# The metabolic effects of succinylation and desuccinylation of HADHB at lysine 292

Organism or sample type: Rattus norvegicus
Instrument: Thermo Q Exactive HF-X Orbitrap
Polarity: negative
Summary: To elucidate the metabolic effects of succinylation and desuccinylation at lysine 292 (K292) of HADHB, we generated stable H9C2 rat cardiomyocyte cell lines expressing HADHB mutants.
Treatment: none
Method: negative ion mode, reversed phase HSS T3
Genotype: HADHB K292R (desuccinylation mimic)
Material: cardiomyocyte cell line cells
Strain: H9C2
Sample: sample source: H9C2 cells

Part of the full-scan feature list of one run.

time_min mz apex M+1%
7.34 225.0070 3.7e6 -
7.34 413.2464 2.4e6 -
7.34 339.2882 1.8e6 -
7.34 449.0572 1.7e6 33
7.34 327.2531 1.5e6 -
7.34 369.1414 1.2e6 -
7.34 147.0839 8.4e5 -
7.34 441.2521 7.0e5 -
7.34 434.9801 6.8e5 -
7.34 764.5300 6.7e5 -
7.34 415.2417 6.3e5 -
7.34 321.2092 6.1e5 -
7.34 226.0070 5.0e5 -
7.34 302.0162 5.0e5 -
7.34 412.9329 5.0e5 -
7.34 397.3309 3.8e5 -
7.34 123.0078 3.6e5 -
7.35 277.2164 5.2e6 19
7.35 362.2355 3.4e6 18
7.35 339.2530 3.1e6 20
7.35 312.2529 1.3e6 -
7.35 107.0241 1.3e6 -
7.35 251.2006 1.3e6 -
7.35 116.0242 1.1e6 -
7.35 314.2159 1.1e6 23
7.35 233.1535 9.3e5 -
7.35 556.3772 8.0e5 -
7.35 149.0461 6.6e5 -
7.35 249.1320 6.0e5 -
7.37 335.1902 2.2e6 25
7.37 499.0888 7.2e5 -
7.37 157.1223 5.5e5 -
7.37 382.2972 4.7e5 -
7.37 456.9212 4.3e5 -
7.37 434.8746 4.3e5 -
7.37 467.2153 3.8e5 -
7.37 458.9161 3.7e5 -
7.38 149.0088 2.0e6 -
7.38 358.2970 1.7e6 -
7.38 171.0667 1.5e6 -
7.38 109.0395 1.2e6 -
7.38 497.0910 1.1e6 -
7.38 225.0615 1.1e6 -
7.38 353.1726 9.1e5 -
7.38 198.0780 8.4e5 -
7.38 337.1519 8.2e5 -
7.38 166.0392 7.2e5 -
7.38 480.3098 6.4e5 -
7.38 184.0621 6.3e5 -
7.38 146.0542 5.6e5 -
7.38 454.9258 4.2e5 -
7.39 285.2429 2.3e6 26
7.39 157.0512 2.1e6 -
7.39 171.1015 1.9e6 -
7.39 210.0777 5.4e5 -
7.39 148.0620 4.3e5 -
7.40 526.0483 8.2e5 -
7.40 504.3727 3.9e5 -
7.42 351.1646 4.8e6 -
7.42 388.2519 3.7e6 16
7.42 378.2137 2.0e6 22
7.42 615.0975 1.7e6 52
7.42 375.0336 1.7e6 -
7.42 307.1952 1.5e6 21
7.42 334.2507 1.3e6 -
7.42 345.2088 1.0e6 -
7.42 163.0616 1.0e6 -
7.42 433.2145 9.6e5 -
7.42 527.0482 8.5e5 -
7.42 572.4790 8.4e5 -
7.42 562.3782 6.8e5 -
7.42 676.0716 6.1e5 -
7.42 333.2100 5.9e5 -
7.42 675.0725 5.5e5 -
7.42 325.2387 5.1e5 -
7.42 794.5000 4.5e5 -
7.42 444.3158 4.0e5 -
7.42 770.4997 3.9e5 -
7.42 383.2539 3.9e5 -
7.43 459.4336 2.4e6 38
7.43 289.2355 2.1e6 -
7.43 335.1700 1.1e6 -
7.43 457.4210 1.1e6 48
7.43 489.2765 9.9e5 -
7.43 585.0159 8.8e5 -
7.43 601.0528 6.4e5 -
7.43 361.2052 5.8e5 -
7.43 424.9542 5.6e5 -
7.43 460.3105 5.0e5 -
7.43 822.5314 4.8e5 -
7.43 382.2344 4.3e5 -
7.43 464.2848 4.1e5 -
7.43 161.0823 3.9e5 -
7.43 599.0724 3.9e5 -
7.43 437.2647 3.7e5 -
7.44 131.0352 4.9e6 -
7.44 90.0085 2.4e6 -
7.44 281.2106 1.1e6 -
7.44 376.2509 1.0e6 -
7.44 653.3007 7.3e5 45
7.44 158.0460 6.9e5 -
7.44 609.5335 6.2e5 -
7.44 287.2222 6.2e5 -
7.44 561.2343 5.9e5 -
7.44 586.0200 5.5e5 50
7.44 426.9479 5.3e5 -
7.44 328.2563 4.1e5 -
7.44 116.0342 3.7e5 -
7.44 257.2117 3.6e5 -
7.45 438.9688 4.3e6 17
7.45 340.2028 4.2e6 -
7.45 442.9593 2.0e6 20
7.45 633.2082 1.7e6 31
7.45 352.1697 1.0e6 -
7.45 631.2108 1.0e6 -
7.45 349.2058 9.0e5 -
7.45 448.9952 6.6e5 -
7.45 255.1970 6.1e5 -
7.45 637.2022 5.1e5 -
7.45 465.3400 4.9e5 -
7.45 446.3757 4.4e5 -
7.45 353.3050 3.9e5 -
7.45 282.8097 3.9e5 -
7.47 436.9726 2.0e6 -
7.47 465.9799 1.1e6 -
7.47 599.2467 1.0e6 25
7.47 280.8138 6.4e5 -
7.47 415.0339 5.4e5 -
7.47 450.9920 5.1e5 -
7.47 463.9862 4.3e5 -
7.47 446.9983 3.9e5 -
7.47 610.5444 3.8e5 -
7.47 430.0270 3.4e5 -
7.48 461.0128 3.1e6 17
7.48 313.0791 2.9e6 -
7.48 467.0054 2.0e6 -
7.48 309.2432 1.8e6 -
7.48 91.0209 9.6e5 -
7.48 467.9800 9.2e5 -
7.48 647.1070 8.6e5 52
7.48 427.1810 8.0e5 -
7.48 314.0782 7.7e5 -
7.48 360.2675 7.6e5 -
7.48 265.2532 6.5e5 -
7.48 501.9434 3.9e5 -
7.49 402.9872 9.0e5 -
7.49 283.1367 8.8e5 -
7.49 384.3120 8.8e5 -
7.49 409.1713 7.7e5 -
7.49 400.9933 6.9e5 -
7.49 407.3506 6.7e5 -
7.49 597.2512 6.5e5 -
7.49 494.9723 5.2e5 -
7.49 381.1955 4.2e5 -
7.49 237.1308 3.7e5 -
7.49 499.9453 3.6e5 -
7.50 381.2317 2.0e6 -
7.50 496.9712 1.2e6 -
7.50 505.1701 1.1e6 38
7.50 498.9688 1.0e6 -
7.50 341.1954 7.5e5 -
7.50 432.0518 6.9e5 -
7.50 500.9665 6.6e5 -
7.50 85.0032 4.6e5 -
7.50 381.3721 4.6e5 -
7.50 791.5512 4.0e5 -
7.50 201.9565 3.7e5 -
7.50 80.9644 3.7e5 -
7.52 297.0471 2.5e6 30
7.52 321.2080 2.0e6 20
7.52 358.2423 1.9e6 23
7.52 349.2409 8.9e5 -
7.52 377.1815 7.0e5 -
7.52 437.2898 6.3e5 -
7.52 93.0001 4.7e5 -
7.52 818.5823 4.4e5 -
7.53 443.2238 1.3e6 34
7.53 487.1575 1.1e6 39
7.53 476.9217 9.3e5 -
7.53 363.1846 9.1e5 -
7.53 431.0975 4.9e5 -
7.53 762.5035 3.8e5 -
7.54 472.9279 1.3e6 -
7.54 559.4902 1.3e6 -
7.54 441.9659 6.1e5 -
7.54 470.9300 5.3e5 -
7.54 394.1907 5.3e5 -
7.54 385.2547 4.0e5 -
7.54 285.1885 3.8e5 -
7.55 405.0094 4.0e6 16
7.55 96.9588 2.0e6 -
7.55 403.0122 1.9e6 -
7.55 355.2841 1.6e6 -
7.55 347.2246 1.5e6 26
7.55 409.0009 1.5e6 19
7.55 474.9269 1.2e6 -
7.55 444.9574 9.0e5 -
7.55 476.3401 7.6e5 -
7.55 364.2238 6.7e5 -
7.55 425.2577 6.6e5 -
